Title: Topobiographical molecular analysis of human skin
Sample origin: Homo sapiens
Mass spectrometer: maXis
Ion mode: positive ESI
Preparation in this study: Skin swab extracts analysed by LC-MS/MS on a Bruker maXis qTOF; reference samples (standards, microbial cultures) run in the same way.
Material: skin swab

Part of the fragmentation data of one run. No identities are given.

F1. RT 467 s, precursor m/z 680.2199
| mz | Abundance |
| :-: | :-: |
| 365.133 | 999 |
| 337.101 | 589 |
| 366.138 | 181 |
| 338.104 | 100 |
| 367.143 | 74 |

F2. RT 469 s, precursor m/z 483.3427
| mz | Abundance |
| :-: | :-: |
| 141.111 | 999 |
| 227.125 | 623 |
| 171.102 | 304 |
| 435.370 | 256 |
| 165.091 | 232 |
| 481.387 | 232 |
| 226.896 | 216 |
| 338.216 | 216 |
| 133.086 | 208 |
| 225.115 | 208 |

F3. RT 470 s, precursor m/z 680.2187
| mz | Abundance |
| :-: | :-: |
| 365.134 | 999 |
| 337.101 | 488 |
| 366.135 | 244 |
| 338.104 | 93 |
| 339.102 | 31 |
| 367.135 | 28 |
| 416.252 | 23 |
| 259.895 | 22 |
| 366.186 | 21 |

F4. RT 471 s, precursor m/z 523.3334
| mz | Abundance |
| :-: | :-: |
| 521.212 | 999 |
| 245.096 | 329 |
| 163.071 | 316 |
| 480.409 | 316 |
| 480.483 | 316 |
| 200.958 | 304 |
| 234.969 | 304 |
| 315.269 | 291 |
| 497.359 | 291 |
| 508.434 | 291 |

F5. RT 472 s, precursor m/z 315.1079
| mz | Abundance |
| :-: | :-: |
| 149.058 | 999 |
| 313.159 | 241 |
| 105.032 | 194 |
| 150.063 | 111 |
| 240.144 | 72 |
| 177.090 | 69 |
| 313.283 | 64 |
| 106.036 | 61 |
| 185.152 | 61 |
| 200.872 | 61 |

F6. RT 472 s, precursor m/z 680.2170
| mz | Abundance |
| :-: | :-: |
| 365.135 | 999 |
| 337.103 | 625 |
| 366.138 | 286 |
| 338.105 | 59 |
| 367.139 | 37 |
| 365.210 | 32 |
| 159.084 | 30 |
| 107.969 | 29 |
| 171.122 | 28 |
| 340.120 | 28 |

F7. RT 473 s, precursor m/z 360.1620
| mz | Abundance |
| :-: | :-: |
| 163.073 | 999 |
| 105.031 | 293 |
| 164.078 | 113 |
| 106.033 | 68 |
| 165.081 | 42 |
| 310.164 | 39 |
| 356.230 | 34 |
| 123.041 | 33 |
| 245.227 | 33 |
| 276.876 | 31 |

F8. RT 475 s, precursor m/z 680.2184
| mz | Abundance |
| :-: | :-: |
| 365.133 | 999 |
| 337.103 | 561 |
| 366.138 | 252 |
| 338.107 | 90 |
| 367.138 | 40 |
| 339.110 | 25 |

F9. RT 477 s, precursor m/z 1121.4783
| mz | Abundance |
| :-: | :-: |
| 599.278 | 999 |
| 745.334 | 878 |
| 377.191 | 738 |
| 545.237 | 635 |
| 799.389 | 635 |
| 1118.566 | 616 |
| 177.090 | 588 |
| 105.032 | 569 |
| 1000.490 | 541 |
| 945.438 | 513 |

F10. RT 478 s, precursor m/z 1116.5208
| mz | Abundance |
| :-: | :-: |
| 177.090 | 999 |
| 377.195 | 668 |
| 105.033 | 397 |
| 545.233 | 364 |
| 599.277 | 318 |
| 745.341 | 311 |
| 111.042 | 304 |
| 378.189 | 231 |
| 255.155 | 212 |
| 945.458 | 212 |

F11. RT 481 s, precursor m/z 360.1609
| mz | Abundance |
| :-: | :-: |
| 163.073 | 999 |
| 105.033 | 523 |
| 164.078 | 129 |
| 106.036 | 57 |
| 129.056 | 41 |
| 163.114 | 38 |
| 353.870 | 36 |
| 254.218 | 33 |
| 156.948 | 31 |
| 322.862 | 30 |

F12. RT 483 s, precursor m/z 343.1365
| mz | Abundance |
| :-: | :-: |
| 163.073 | 999 |
| 105.032 | 318 |
| 164.074 | 137 |
| 179.104 | 54 |
| 302.869 | 47 |
| 217.191 | 45 |
| 106.040 | 43 |
| 282.227 | 43 |
| 341.259 | 38 |

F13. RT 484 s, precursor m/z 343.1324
| mz | Abundance |
| :-: | :-: |
| 163.074 | 999 |
| 105.031 | 342 |
| 164.076 | 243 |
| 326.010 | 59 |
| 181.127 | 57 |
| 261.902 | 57 |
| 341.252 | 54 |

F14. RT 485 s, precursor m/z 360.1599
| mz | Abundance |
| :-: | :-: |
| 163.074 | 999 |
| 105.032 | 234 |
| 164.076 | 161 |
| 106.033 | 83 |
| 227.951 | 30 |
| 107.965 | 28 |
| 165.085 | 28 |
| 221.120 | 24 |
| 223.091 | 22 |

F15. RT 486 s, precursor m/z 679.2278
| mz | Abundance |
| :-: | :-: |
| 365.133 | 999 |
| 337.102 | 754 |
| 366.136 | 373 |
| 338.105 | 169 |
| 367.141 | 73 |
| 339.114 | 30 |
| 295.052 | 25 |
| 677.424 | 23 |
| 243.095 | 21 |
| 165.091 | 20 |

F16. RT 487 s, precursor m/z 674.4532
| mz | Abundance |
| :-: | :-: |
| 365.132 | 999 |
| 383.203 | 480 |
| 337.101 | 396 |
| 401.214 | 218 |
| 639.439 | 206 |
| 483.360 | 170 |
| 384.198 | 135 |
| 163.073 | 131 |
| 141.116 | 99 |
| 227.124 | 95 |

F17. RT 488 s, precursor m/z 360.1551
| mz | Abundance |
| :-: | :-: |
| 163.074 | 999 |
| 105.032 | 325 |
| 164.076 | 127 |
| 106.034 | 41 |
| 226.947 | 41 |
| 282.000 | 32 |
| 341.187 | 32 |
| 165.083 | 29 |
| 161.936 | 26 |
| 328.715 | 26 |

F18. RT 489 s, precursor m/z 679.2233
| mz | Abundance |
| :-: | :-: |
| 365.132 | 999 |
| 337.103 | 499 |
| 366.138 | 331 |
| 338.105 | 91 |
| 367.135 | 42 |
| 339.108 | 34 |
| 386.218 | 24 |
| 396.162 | 24 |
| 317.171 | 23 |
| 423.332 | 23 |

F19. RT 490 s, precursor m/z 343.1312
| mz | Abundance |
| :-: | :-: |
| 163.073 | 999 |
| 105.031 | 536 |
| 164.075 | 106 |
| 106.035 | 66 |
| 291.195 | 66 |
| 280.044 | 54 |
| 139.146 | 50 |
| 196.078 | 47 |
| 109.062 | 45 |
| 125.061 | 43 |

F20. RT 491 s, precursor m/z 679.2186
| mz | Abundance |
| :-: | :-: |
| 365.134 | 999 |
| 337.102 | 435 |
| 366.138 | 212 |
| 338.107 | 71 |
| 339.105 | 33 |
| 677.471 | 26 |
| 367.129 | 24 |

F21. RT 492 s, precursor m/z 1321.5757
| mz | Abundance |
| :-: | :-: |
| 377.193 | 999 |
| 1318.690 | 552 |
| 1319.653 | 552 |
| 179.088 | 531 |
| 190.119 | 510 |
| 365.120 | 510 |
| 167.105 | 467 |
| 217.068 | 467 |
| 745.321 | 467 |
| 359.046 | 446 |

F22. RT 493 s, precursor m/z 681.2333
| mz | Abundance |
| :-: | :-: |
| 365.133 | 999 |
| 337.102 | 474 |
| 366.136 | 279 |
| 338.104 | 125 |
| 367.134 | 36 |
| 339.108 | 21 |

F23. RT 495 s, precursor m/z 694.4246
| mz | Abundance |
| :-: | :-: |
| 379.151 | 999 |
| 399.233 | 705 |
| 215.142 | 676 |
| 259.905 | 676 |
| 276.155 | 676 |
| 648.456 | 676 |
| 127.104 | 647 |
| 146.911 | 647 |
| 287.169 | 617 |
| 294.932 | 617 |

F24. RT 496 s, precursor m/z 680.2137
| mz | Abundance |
| :-: | :-: |
| 365.134 | 999 |
| 337.102 | 462 |
| 366.137 | 215 |
| 338.105 | 83 |
| 367.139 | 55 |
| 243.099 | 27 |

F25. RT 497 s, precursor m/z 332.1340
| mz | Abundance |
| :-: | :-: |
| 149.058 | 999 |
| 105.032 | 271 |
| 150.060 | 118 |
| 113.060 | 70 |
| 151.061 | 51 |
| 330.172 | 46 |

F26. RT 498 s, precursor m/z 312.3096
| mz | Abundance |
| :-: | :-: |
| 149.058 | 999 |
| 105.032 | 346 |
| 129.071 | 247 |
| 212.172 | 247 |
| 143.081 | 237 |
| 209.188 | 237 |
| 268.970 | 237 |
| 179.131 | 208 |
| 293.238 | 208 |
| 167.182 | 188 |

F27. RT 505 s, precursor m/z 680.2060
| mz | Abundance |
| :-: | :-: |
| 365.135 | 999 |
| 337.102 | 431 |
| 366.136 | 298 |
| 338.103 | 105 |
| 367.142 | 63 |
| 339.109 | 30 |
| 117.091 | 28 |
| 269.717 | 26 |
| 472.424 | 26 |
| 347.896 | 25 |

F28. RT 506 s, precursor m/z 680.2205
| mz | Abundance |
| :-: | :-: |
| 365.133 | 999 |
| 337.102 | 516 |
| 366.137 | 242 |
| 338.108 | 102 |
| 367.140 | 83 |
| 339.112 | 49 |
| 272.191 | 25 |
| 478.780 | 25 |
| 251.187 | 23 |
| 156.102 | 22 |

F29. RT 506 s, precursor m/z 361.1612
| mz | Abundance |
| :-: | :-: |
| 163.074 | 999 |
| 105.032 | 339 |
| 164.074 | 151 |
| 106.034 | 86 |
| 237.159 | 44 |
| 92.054 | 42 |
| 233.143 | 37 |
| 107.043 | 35 |

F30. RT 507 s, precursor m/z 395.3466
| mz | Abundance |
| :-: | :-: |
| 145.101 | 999 |
| 195.117 | 776 |
| 241.193 | 727 |
| 159.116 | 572 |
| 255.209 | 553 |
| 301.289 | 553 |
| 117.068 | 485 |
| 95.084 | 427 |
| 187.146 | 427 |
| 275.271 | 417 |

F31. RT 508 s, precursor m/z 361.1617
| mz | Abundance |
| :-: | :-: |
| 163.074 | 999 |
| 105.031 | 461 |
| 164.076 | 117 |
| 106.038 | 33 |
| 279.193 | 33 |
| 325.228 | 33 |
| 129.055 | 30 |
| 333.726 | 30 |
| 343.166 | 28 |

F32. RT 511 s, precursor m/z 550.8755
| mz | Abundance |
| :-: | :-: |
| 548.929 | 999 |
| 548.424 | 986 |
| 540.415 | 692 |
| 539.909 | 562 |
| 542.391 | 542 |
| 272.195 | 490 |
| 337.093 | 457 |
| 115.109 | 392 |
| 540.907 | 359 |
| 301.217 | 333 |

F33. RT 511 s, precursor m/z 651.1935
| mz | Abundance |
| :-: | :-: |
| 337.102 | 999 |
| 338.108 | 281 |
| 339.103 | 106 |
| 635.530 | 39 |
| 294.946 | 36 |
| 332.877 | 35 |
| 503.902 | 35 |
| 397.211 | 32 |
| 238.109 | 30 |
| 337.198 | 30 |

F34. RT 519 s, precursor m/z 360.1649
| mz | Abundance |
| :-: | :-: |
| 163.074 | 999 |
| 105.032 | 456 |
| 164.078 | 102 |
| 106.039 | 40 |
| 107.035 | 37 |
| 147.998 | 31 |
| 165.083 | 31 |
| 163.915 | 27 |
| 222.124 | 27 |

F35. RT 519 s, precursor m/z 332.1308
| mz | Abundance |
| :-: | :-: |
| 149.057 | 999 |
| 105.033 | 246 |
| 150.061 | 126 |
| 295.226 | 49 |
| 148.174 | 47 |
| 247.882 | 47 |
| 184.168 | 43 |
| 107.050 | 39 |

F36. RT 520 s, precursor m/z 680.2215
| mz | Abundance |
| :-: | :-: |
| 365.133 | 999 |
| 337.102 | 641 |
| 366.136 | 236 |
| 338.105 | 137 |
| 367.136 | 51 |
| 339.106 | 31 |

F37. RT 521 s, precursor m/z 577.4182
| mz | Abundance |
| :-: | :-: |
| 568.931 | 999 |
| 337.102 | 613 |
| 569.436 | 451 |
| 569.944 | 333 |
| 365.131 | 289 |
| 173.151 | 245 |
| 261.108 | 245 |
| 231.190 | 180 |
| 571.402 | 166 |
| 115.110 | 153 |

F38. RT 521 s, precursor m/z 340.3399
| mz | Abundance |
| :-: | :-: |
| 163.073 | 999 |
| 338.107 | 917 |
| 105.032 | 289 |
| 337.103 | 143 |
| 147.080 | 86 |
| 103.015 | 79 |
| 234.908 | 79 |

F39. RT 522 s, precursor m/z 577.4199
| mz | Abundance |
| :-: | :-: |
| 568.934 | 999 |
| 569.429 | 766 |
| 571.410 | 637 |
| 173.151 | 549 |
| 337.102 | 326 |
| 365.130 | 306 |
| 214.151 | 259 |
| 243.176 | 254 |
| 289.233 | 217 |
| 117.090 | 212 |

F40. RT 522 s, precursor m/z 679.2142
| mz | Abundance |
| :-: | :-: |
| 365.134 | 999 |
| 337.101 | 499 |
| 366.138 | 238 |
| 338.104 | 183 |
| 367.134 | 64 |
| 283.261 | 36 |
| 204.149 | 25 |
| 175.112 | 23 |
| 677.154 | 23 |

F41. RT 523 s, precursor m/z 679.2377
| mz | Abundance |
| :-: | :-: |
| 365.133 | 999 |
| 337.102 | 434 |
| 366.137 | 172 |
| 338.105 | 98 |
| 367.145 | 40 |
| 339.108 | 30 |
| 284.272 | 24 |
| 185.138 | 23 |
| 245.139 | 21 |
| 395.363 | 21 |

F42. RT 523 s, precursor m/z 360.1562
| mz | Abundance |
| :-: | :-: |
| 163.073 | 999 |
| 105.032 | 374 |
| 164.076 | 122 |
| 117.074 | 26 |
| 207.040 | 22 |

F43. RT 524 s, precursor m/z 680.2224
| mz | Abundance |
| :-: | :-: |
| 365.134 | 999 |
| 337.102 | 663 |
| 366.139 | 338 |
| 338.109 | 217 |
| 367.139 | 30 |
| 677.425 | 28 |
| 173.149 | 26 |
| 214.155 | 25 |
| 364.932 | 23 |
| 227.963 | 22 |

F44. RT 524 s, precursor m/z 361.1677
| mz | Abundance |
| :-: | :-: |
| 163.074 | 999 |
| 105.032 | 367 |
| 164.077 | 184 |
| 106.035 | 113 |
| 179.091 | 37 |
| 253.176 | 37 |
| 151.098 | 34 |
| 227.159 | 33 |
| 135.008 | 30 |
| 106.866 | 27 |

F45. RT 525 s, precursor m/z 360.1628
| mz | Abundance |
| :-: | :-: |
| 163.073 | 999 |
| 105.032 | 296 |
| 164.076 | 191 |
| 106.035 | 62 |
| 136.059 | 33 |
| 283.267 | 29 |
| 162.982 | 27 |
| 358.214 | 27 |
| 163.003 | 26 |
| 149.949 | 25 |

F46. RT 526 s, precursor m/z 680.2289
| mz | Abundance |
| :-: | :-: |
| 365.134 | 999 |
| 337.102 | 709 |
| 366.137 | 255 |
| 338.107 | 131 |
| 367.135 | 55 |
| 339.104 | 36 |
| 663.457 | 30 |
| 464.300 | 27 |
| 414.829 | 24 |
| 156.099 | 23 |

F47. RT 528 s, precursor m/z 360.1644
| mz | Abundance |
| :-: | :-: |
| 163.074 | 999 |
| 105.032 | 288 |
| 164.077 | 170 |
| 106.034 | 79 |
| 165.078 | 42 |
| 137.090 | 29 |
| 251.200 | 24 |
| 276.056 | 24 |
| 135.041 | 21 |
| 221.117 | 21 |

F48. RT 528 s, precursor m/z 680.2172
| mz | Abundance |
| :-: | :-: |
| 365.133 | 999 |
| 337.103 | 663 |
| 366.135 | 242 |
| 338.108 | 149 |
| 367.138 | 62 |
| 339.110 | 59 |
| 663.447 | 32 |
| 177.085 | 25 |
| 367.207 | 24 |
| 368.140 | 23 |

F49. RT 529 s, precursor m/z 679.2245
| mz | Abundance |
| :-: | :-: |
| 365.134 | 999 |
| 337.102 | 421 |
| 366.136 | 221 |
| 338.106 | 96 |
| 339.102 | 35 |
| 367.140 | 28 |

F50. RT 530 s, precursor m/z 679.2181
| mz | Abundance |
| :-: | :-: |
| 365.134 | 999 |
| 337.102 | 599 |
| 366.138 | 231 |
| 338.105 | 107 |
| 367.139 | 48 |
| 283.263 | 24 |
| 676.602 | 24 |

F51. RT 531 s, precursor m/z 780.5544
| mz | Abundance |
| :-: | :-: |
| 365.132 | 999 |
| 173.153 | 947 |
| 231.195 | 571 |
| 337.101 | 480 |
| 117.086 | 454 |
| 366.128 | 441 |
| 772.083 | 428 |
| 443.303 | 351 |
| 157.119 | 324 |
| 283.263 | 324 |

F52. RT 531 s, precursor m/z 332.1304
| mz | Abundance |
| :-: | :-: |
| 149.059 | 999 |
| 105.032 | 251 |
| 150.064 | 168 |
| 144.992 | 69 |
| 151.093 | 53 |
| 151.066 | 48 |
| 191.069 | 48 |

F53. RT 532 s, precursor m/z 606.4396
| mz | Abundance |
| :-: | :-: |
| 597.954 | 999 |
| 598.454 | 911 |
| 173.153 | 556 |
| 175.135 | 531 |
| 598.950 | 506 |
| 600.420 | 468 |
| 600.920 | 392 |
| 443.848 | 367 |
| 310.921 | 354 |
| 270.228 | 341 |

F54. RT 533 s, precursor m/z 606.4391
| mz | Abundance |
| :-: | :-: |
| 597.953 | 999 |
| 598.453 | 946 |
| 365.135 | 528 |
| 600.432 | 517 |
| 173.149 | 441 |
| 600.939 | 406 |
| 598.960 | 366 |
| 353.081 | 296 |
| 298.734 | 226 |
| 231.191 | 221 |

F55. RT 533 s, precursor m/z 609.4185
| mz | Abundance |
| :-: | :-: |
| 607.466 | 999 |
| 606.465 | 876 |
| 606.967 | 615 |
| 597.953 | 482 |
| 423.360 | 446 |
| 598.455 | 379 |
| 173.149 | 261 |
| 337.105 | 236 |
| 115.110 | 179 |
| 232.194 | 169 |

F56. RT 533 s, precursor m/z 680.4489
| mz | Abundance |
| :-: | :-: |
| 365.134 | 999 |
| 337.105 | 518 |
| 366.139 | 411 |
| 338.106 | 231 |
| 663.453 | 216 |
| 439.206 | 103 |
| 383.140 | 99 |
| 327.076 | 95 |
| 664.457 | 70 |
| 495.263 | 65 |

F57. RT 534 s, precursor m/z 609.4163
| mz | Abundance |
| :-: | :-: |
| 606.965 | 999 |
| 606.467 | 935 |
| 598.454 | 739 |
| 607.469 | 410 |
| 173.151 | 368 |
| 600.433 | 338 |
| 597.949 | 258 |
| 598.959 | 162 |
| 115.112 | 134 |
| 601.428 | 124 |

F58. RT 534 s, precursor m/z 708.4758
| mz | Abundance |
| :-: | :-: |
| 365.134 | 999 |
| 366.136 | 246 |
| 663.452 | 232 |
| 383.137 | 142 |
| 439.199 | 113 |
| 495.264 | 103 |
| 327.069 | 85 |
| 664.461 | 45 |
| 251.036 | 40 |
| 367.139 | 39 |

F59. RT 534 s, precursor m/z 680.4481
| mz | Abundance |
| :-: | :-: |
| 365.134 | 999 |
| 337.102 | 370 |
| 366.136 | 242 |
| 663.452 | 180 |
| 383.140 | 132 |
| 439.200 | 123 |
| 664.455 | 102 |
| 327.075 | 96 |
| 338.107 | 74 |
| 440.206 | 61 |

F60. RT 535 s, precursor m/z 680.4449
| mz | Abundance |
| :-: | :-: |
| 365.133 | 999 |
| 663.453 | 474 |
| 337.103 | 464 |
| 366.137 | 222 |
| 439.204 | 214 |
| 664.457 | 198 |
| 383.139 | 188 |
| 338.105 | 145 |
| 327.075 | 92 |
| 440.206 | 88 |

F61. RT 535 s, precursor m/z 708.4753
| mz | Abundance |
| :-: | :-: |
| 365.133 | 999 |
| 366.136 | 206 |
| 439.201 | 173 |
| 663.452 | 150 |
| 664.454 | 145 |
| 327.078 | 100 |
| 383.138 | 93 |
| 440.207 | 58 |
| 495.261 | 54 |
| 496.265 | 50 |

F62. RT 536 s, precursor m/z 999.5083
| mz | Abundance |
| :-: | :-: |
| 337.103 | 999 |
| 338.108 | 192 |
| 685.434 | 142 |
| 126.095 | 40 |
| 491.251 | 39 |
| 351.425 | 37 |
| 428.309 | 37 |
| 776.531 | 36 |
| 301.711 | 34 |
| 333.211 | 34 |

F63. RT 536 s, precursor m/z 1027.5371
| mz | Abundance |
| :-: | :-: |
| 365.133 | 999 |
| 366.135 | 403 |
| 686.436 | 176 |
| 367.134 | 123 |
| 664.451 | 104 |
| 243.096 | 102 |
| 854.863 | 88 |
| 663.458 | 82 |
| 687.436 | 82 |
| 129.983 | 63 |

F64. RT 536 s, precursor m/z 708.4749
| mz | Abundance |
| :-: | :-: |
| 365.134 | 999 |
| 663.451 | 327 |
| 366.137 | 248 |
| 383.140 | 145 |
| 664.455 | 142 |
| 439.200 | 95 |
| 327.076 | 93 |
| 495.263 | 70 |
| 665.464 | 50 |
| 367.139 | 49 |

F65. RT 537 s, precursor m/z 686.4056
| mz | Abundance |
| :-: | :-: |
| 407.316 | 999 |
| 343.903 | 925 |
| 384.143 | 925 |
| 129.985 | 888 |
| 372.247 | 888 |
| 123.115 | 851 |
| 315.909 | 814 |
| 498.260 | 814 |
| 133.081 | 777 |
| 215.170 | 777 |

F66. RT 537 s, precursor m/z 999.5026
| mz | Abundance |
| :-: | :-: |
| 337.103 | 999 |
| 685.436 | 298 |
| 338.103 | 197 |
| 339.109 | 75 |
| 686.432 | 64 |
| 356.782 | 62 |
| 687.435 | 58 |
| 371.238 | 36 |
| 141.107 | 34 |
| 997.253 | 34 |

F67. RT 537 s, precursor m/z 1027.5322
| mz | Abundance |
| :-: | :-: |
| 365.134 | 999 |
| 366.136 | 275 |
| 686.438 | 109 |
| 685.433 | 72 |
| 439.204 | 59 |
| 367.136 | 56 |
| 664.454 | 48 |
| 663.467 | 42 |
| 190.097 | 38 |
| 165.083 | 35 |

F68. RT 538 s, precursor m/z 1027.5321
| mz | Abundance |
| :-: | :-: |
| 365.134 | 999 |
| 366.137 | 247 |
| 685.439 | 130 |
| 686.435 | 85 |
| 367.141 | 40 |
| 664.459 | 26 |
| 991.122 | 23 |
| 310.217 | 22 |
| 365.225 | 22 |
| 440.303 | 22 |

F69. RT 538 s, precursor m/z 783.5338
| mz | Abundance |
| :-: | :-: |
| 780.591 | 999 |
| 781.091 | 808 |
| 365.132 | 394 |
| 781.594 | 245 |
| 337.099 | 190 |
| 117.090 | 169 |
| 173.153 | 165 |
| 780.483 | 135 |
| 429.251 | 131 |
| 255.866 | 106 |

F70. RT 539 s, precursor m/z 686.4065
| mz | Abundance |
| :-: | :-: |
| 665.451 | 999 |
| 157.117 | 622 |
| 330.223 | 603 |
| 384.142 | 584 |
| 369.791 | 528 |
| 285.235 | 490 |
| 289.241 | 490 |
| 365.134 | 490 |
| 327.072 | 471 |
| 388.777 | 471 |

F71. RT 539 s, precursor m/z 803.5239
| mz | Abundance |
| :-: | :-: |
| 141.112 | 999 |
| 112.084 | 318 |
| 439.206 | 185 |
| 733.502 | 174 |
| 551.328 | 170 |
| 142.116 | 155 |
| 496.266 | 151 |
| 495.259 | 106 |
| 734.508 | 102 |
| 512.877 | 95 |

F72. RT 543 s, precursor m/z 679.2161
| mz | Abundance |
| :-: | :-: |
| 365.134 | 999 |
| 337.104 | 572 |
| 366.137 | 220 |
| 663.454 | 220 |
| 338.105 | 147 |
| 383.138 | 130 |
| 439.201 | 113 |
| 327.075 | 102 |
| 664.456 | 96 |
| 367.139 | 53 |

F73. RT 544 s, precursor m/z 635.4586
| mz | Abundance |
| :-: | :-: |
| 626.972 | 999 |
| 627.475 | 850 |
| 173.148 | 655 |
| 629.952 | 540 |
| 338.113 | 494 |
| 337.108 | 379 |
| 629.446 | 344 |
| 439.123 | 321 |
| 200.865 | 310 |
| 233.173 | 310 |

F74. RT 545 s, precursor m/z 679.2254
| mz | Abundance |
| :-: | :-: |
| 365.133 | 999 |
| 337.103 | 490 |
| 366.137 | 297 |
| 663.451 | 111 |
| 338.105 | 102 |
| 439.198 | 78 |
| 327.077 | 59 |
| 367.139 | 50 |
| 383.142 | 46 |
| 328.084 | 35 |

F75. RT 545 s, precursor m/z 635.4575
| mz | Abundance |
| :-: | :-: |
| 173.152 | 999 |
| 626.973 | 875 |
| 627.479 | 679 |
| 337.100 | 438 |
| 338.100 | 392 |
| 629.452 | 366 |
| 629.952 | 353 |
| 283.260 | 300 |
| 117.089 | 294 |
| 231.191 | 248 |

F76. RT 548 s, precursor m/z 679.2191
| mz | Abundance |
| :-: | :-: |
| 365.134 | 999 |
| 337.103 | 365 |
| 366.136 | 168 |
| 338.106 | 105 |
| 367.138 | 62 |
| 663.461 | 30 |
| 283.257 | 26 |
| 439.200 | 24 |
| 377.790 | 20 |

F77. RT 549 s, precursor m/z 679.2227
| mz | Abundance |
| :-: | :-: |
| 365.134 | 999 |
| 337.104 | 686 |
| 366.137 | 285 |
| 338.108 | 102 |
| 367.142 | 55 |
| 663.463 | 37 |
| 283.261 | 35 |
| 383.138 | 27 |
| 339.110 | 26 |
| 665.471 | 24 |

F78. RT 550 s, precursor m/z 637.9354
| mz | Abundance |
| :-: | :-: |
| 635.989 | 999 |
| 635.487 | 936 |
| 626.973 | 244 |
| 627.478 | 229 |
| 629.958 | 196 |
| 634.978 | 178 |
| 173.153 | 153 |
| 627.982 | 153 |
| 233.175 | 105 |
| 629.450 | 90 |

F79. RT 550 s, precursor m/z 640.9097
| mz | Abundance |
| :-: | :-: |
| 637.966 | 999 |
| 638.970 | 558 |
| 638.468 | 493 |
| 637.477 | 148 |
| 371.248 | 103 |
| 365.134 | 93 |
| 379.112 | 90 |
| 629.447 | 90 |
| 95.086 | 87 |
| 153.094 | 84 |

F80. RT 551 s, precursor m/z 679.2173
| mz | Abundance |
| :-: | :-: |
| 365.134 | 999 |
| 337.102 | 579 |
| 366.137 | 237 |
| 338.107 | 95 |
| 664.445 | 27 |
| 367.138 | 26 |
| 339.111 | 25 |
| 676.606 | 23 |

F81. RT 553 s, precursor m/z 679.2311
| mz | Abundance |
| :-: | :-: |
| 365.133 | 999 |
| 337.103 | 496 |
| 366.137 | 372 |
| 338.105 | 153 |
| 367.138 | 30 |
| 233.176 | 25 |
| 368.138 | 23 |
| 677.610 | 21 |

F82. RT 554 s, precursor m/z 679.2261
| mz | Abundance |
| :-: | :-: |
| 365.134 | 999 |
| 337.103 | 509 |
| 366.137 | 260 |
| 338.104 | 115 |
| 367.137 | 85 |
| 663.452 | 58 |
| 339.107 | 48 |
| 283.259 | 24 |
| 383.140 | 20 |

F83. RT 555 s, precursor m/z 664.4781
| mz | Abundance |
| :-: | :-: |
| 656.999 | 999 |
| 366.132 | 826 |
| 655.987 | 634 |
| 337.100 | 614 |
| 307.255 | 576 |
| 115.111 | 557 |
| 117.089 | 538 |
| 173.153 | 518 |
| 365.125 | 500 |
| 338.103 | 480 |

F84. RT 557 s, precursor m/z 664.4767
| mz | Abundance |
| :-: | :-: |
| 655.997 | 999 |
| 365.135 | 632 |
| 658.475 | 550 |
| 366.134 | 513 |
| 337.104 | 394 |
| 661.458 | 394 |
| 117.089 | 367 |
| 656.492 | 367 |
| 655.803 | 348 |
| 173.154 | 321 |

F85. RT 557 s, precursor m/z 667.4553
| mz | Abundance |
| :-: | :-: |
| 665.008 | 999 |
| 664.508 | 861 |
| 665.515 | 468 |
| 656.503 | 207 |
| 655.987 | 159 |
| 173.154 | 132 |
| 337.103 | 129 |
| 353.074 | 108 |
| 657.016 | 105 |
| 664.165 | 93 |

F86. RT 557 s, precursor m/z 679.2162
| mz | Abundance |
| :-: | :-: |
| 365.134 | 999 |
| 337.102 | 687 |
| 366.137 | 328 |
| 338.107 | 157 |
| 367.139 | 38 |
| 283.256 | 37 |
| 663.448 | 36 |
| 664.456 | 36 |
| 676.601 | 32 |
| 127.111 | 29 |

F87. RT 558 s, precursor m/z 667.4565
| mz | Abundance |
| :-: | :-: |
| 664.507 | 999 |
| 665.011 | 780 |
| 665.513 | 441 |
| 656.495 | 145 |
| 173.153 | 115 |
| 655.990 | 112 |
| 658.988 | 107 |
| 117.087 | 89 |
| 658.473 | 81 |
| 231.188 | 73 |

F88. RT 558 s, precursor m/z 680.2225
| mz | Abundance |
| :-: | :-: |
| 365.134 | 999 |
| 337.103 | 421 |
| 366.136 | 264 |
| 338.104 | 109 |
| 367.146 | 26 |
| 298.743 | 21 |
| 339.099 | 21 |

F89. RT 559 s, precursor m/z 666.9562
| mz | Abundance |
| :-: | :-: |
| 664.508 | 999 |
| 665.008 | 859 |
| 656.502 | 126 |
| 173.151 | 124 |
| 655.998 | 100 |
| 231.194 | 86 |
| 658.470 | 66 |
| 175.130 | 57 |
| 270.214 | 55 |
| 269.716 | 52 |

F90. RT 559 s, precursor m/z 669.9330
| mz | Abundance |
| :-: | :-: |
| 666.985 | 999 |
| 667.488 | 813 |
| 667.989 | 466 |
| 173.151 | 120 |
| 658.975 | 88 |
| 369.271 | 54 |
| 668.079 | 53 |
| 658.470 | 49 |
| 666.519 | 46 |
| 385.266 | 36 |

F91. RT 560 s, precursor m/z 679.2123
| mz | Abundance |
| :-: | :-: |
| 365.134 | 999 |
| 337.103 | 599 |
| 366.135 | 264 |
| 338.105 | 109 |
| 173.151 | 30 |
| 676.615 | 26 |
| 367.138 | 24 |
| 284.261 | 23 |
| 383.140 | 22 |

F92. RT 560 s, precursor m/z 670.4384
| mz | Abundance |
| :-: | :-: |
| 667.487 | 999 |
| 666.987 | 819 |
| 667.991 | 494 |
| 668.491 | 112 |
| 173.151 | 90 |
| 301.215 | 64 |
| 337.099 | 60 |
| 243.176 | 56 |
| 115.109 | 53 |
| 365.136 | 52 |

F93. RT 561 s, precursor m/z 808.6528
| mz | Abundance |
| :-: | :-: |
| 283.262 | 999 |
| 115.112 | 919 |
| 173.151 | 773 |
| 233.170 | 599 |
| 117.091 | 586 |
| 337.099 | 480 |
| 802.644 | 400 |
| 757.332 | 346 |
| 805.588 | 346 |
| 697.708 | 333 |

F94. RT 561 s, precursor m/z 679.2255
| mz | Abundance |
| :-: | :-: |
| 365.133 | 999 |
| 337.103 | 674 |
| 366.137 | 247 |
| 338.106 | 74 |
| 339.106 | 49 |
| 367.138 | 48 |
| 677.444 | 39 |

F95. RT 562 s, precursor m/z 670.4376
| mz | Abundance |
| :-: | :-: |
| 667.486 | 999 |
| 666.987 | 867 |
| 667.989 | 666 |
| 668.489 | 340 |
| 365.134 | 168 |
| 231.192 | 123 |
| 659.479 | 121 |
| 301.221 | 105 |
| 658.477 | 87 |
| 429.286 | 74 |

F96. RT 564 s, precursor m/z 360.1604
| mz | Abundance |
| :-: | :-: |
| 163.074 | 999 |
| 105.032 | 238 |
| 164.075 | 131 |
| 106.035 | 50 |
| 341.331 | 27 |
| 150.983 | 26 |
| 201.110 | 24 |
| 344.246 | 23 |
| 107.968 | 22 |
| 133.095 | 22 |

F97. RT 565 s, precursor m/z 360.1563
| mz | Abundance |
| :-: | :-: |
| 163.074 | 999 |
| 105.031 | 355 |
| 164.078 | 138 |
| 107.964 | 64 |
| 106.034 | 47 |
| 158.967 | 25 |
| 105.009 | 24 |
| 316.213 | 23 |
| 156.965 | 22 |

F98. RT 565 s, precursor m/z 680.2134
| mz | Abundance |
| :-: | :-: |
| 365.134 | 999 |
| 337.103 | 551 |
| 366.137 | 281 |
| 338.105 | 139 |
| 367.139 | 57 |
| 663.447 | 31 |
| 677.452 | 30 |
| 368.135 | 29 |
| 439.198 | 29 |
| 339.121 | 27 |

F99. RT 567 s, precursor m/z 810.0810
| mz | Abundance |
| :-: | :-: |
| 283.260 | 999 |
| 173.153 | 500 |
| 115.110 | 351 |
| 177.088 | 250 |
| 284.259 | 209 |
| 553.377 | 176 |
| 356.769 | 169 |
| 801.111 | 169 |
| 166.099 | 162 |
| 369.126 | 162 |

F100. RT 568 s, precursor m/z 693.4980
| mz | Abundance |
| :-: | :-: |
| 685.019 | 999 |
| 381.109 | 946 |
| 353.085 | 767 |
| 175.128 | 678 |
| 337.100 | 660 |
| 338.106 | 464 |
| 283.277 | 446 |
| 328.783 | 446 |
| 385.761 | 446 |
| 540.405 | 446 |
